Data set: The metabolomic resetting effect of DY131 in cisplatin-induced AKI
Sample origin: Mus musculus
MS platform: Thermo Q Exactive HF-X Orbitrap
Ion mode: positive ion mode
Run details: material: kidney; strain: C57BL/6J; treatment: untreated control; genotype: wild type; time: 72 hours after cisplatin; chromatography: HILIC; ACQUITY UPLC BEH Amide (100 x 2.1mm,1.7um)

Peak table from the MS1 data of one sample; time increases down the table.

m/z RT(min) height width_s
601.5 2.89 1.8e5 5
256.3 2.91 3.2e5 19
690.5 2.91 1.6e5 4
90.1 2.92 1.2e5 8
201.0 2.94 2.0e5 28
171.1 2.94 1.6e5 5
206.1 2.95 2.8e5 6
508.8 2.95 1.5e5 4
384.1 2.95 9.6e4 5
185.0 2.95 9.6e4 9
83.1 2.97 3.2e5 13
285.1 2.97 2.9e5 6
208.2 2.97 2.6e5 13
323.1 2.97 1.5e5 5
288.3 2.97 1.3e5 4
596.3 2.97 9.7e4 4
147.0 2.98 3.1e5 6
169.1 2.98 2.4e5 8
124.1 2.98 1.9e5 13
140.1 2.98 1.8e5 5
113.0 2.98 1.3e5 10
162.1 2.98 1.2e5 5
253.1 2.98 1.2e5 4
143.1 2.98 1.1e5 6
833.6 2.98 8.9e4 4
194.2 2.98 7.2e4 5
81.0 2.98 6.5e4 5
97.0 3.00 2.4e5 6
88.0 3.00 1.4e5 10
850.6 3.00 9.2e4 5
150.1 3.00 7.8e4 4
212.1 3.00 7.0e4 4
326.1 3.01 2.1e5 6
99.1 3.01 2.1e5 6
824.6 3.01 1.2e5 4
247.1 3.03 2.8e5 15
109.1 3.11 3.0e5 8
102.1 3.16 3.0e5 38
157.0 3.16 2.8e5 7
446.1 3.17 2.0e5 4
323.1 3.19 1.6e5 7
150.1 3.20 6.3e4 5
285.1 3.22 2.9e5 19
239.1 3.22 2.6e5 5
169.1 3.22 2.2e5 6
238.1 3.22 1.2e5 5
194.1 3.22 1.2e5 15
116.1 3.22 9.6e4 25
108.1 3.23 2.9e5 17
326.1 3.23 2.8e5 19
809.7 3.23 1.8e5 5
253.1 3.23 1.5e5 17
81.0 3.23 8.3e4 10
257.1 3.23 6.0e4 7
152.1 3.23 5.6e4 18
113.0 3.25 1.6e5 17
211.1 3.25 1.3e5 5
90.1 3.25 9.7e4 21
147.0 3.26 2.5e5 23
97.0 3.26 2.1e5 19
784.6 3.26 1.8e5 10
740.5 3.26 1.0e5 17
80.0 3.26 6.5e4 14
391.8 3.28 2.6e5 9
731.6 3.28 2.4e5 6
279.2 3.28 1.8e5 5
223.1 3.28 1.7e5 21
729.6 3.28 1.6e5 6
482.4 3.28 1.5e5 5
209.1 3.28 1.2e5 18
742.5 3.28 7.1e4 7
764.5 3.28 6.3e4 11
530.3 3.29 1.8e5 3
722.0 3.29 1.7e5 5
135.6 3.29 1.7e5 5
303.1 3.29 1.2e5 20
353.1 3.29 7.2e4 11
173.1 3.29 6.8e4 12
88.1 3.31 2.4e5 16
201.0 3.31 2.1e5 18
722.5 3.31 1.7e5 8
721.5 3.31 1.6e5 6
392.3 3.31 1.0e5 5
715.6 3.31 9.3e4 5
204.1 3.31 6.9e4 14
220.0 3.32 3.1e5 9
338.1 3.32 2.8e5 5
390.8 3.32 1.1e5 5
163.1 3.32 8.6e4 22
739.5 3.32 7.8e4 7
149.1 3.32 5.7e4 14
169.1 3.34 2.6e5 13
167.0 3.34 1.8e5 22
199.1 3.34 1.2e5 10
89.1 3.34 9.9e4 56
83.1 3.35 2.8e5 21
74.1 3.35 9.0e4 8
225.0 3.35 8.8e4 14
193.1 3.35 7.4e4 7
195.0 3.37 9.7e4 18
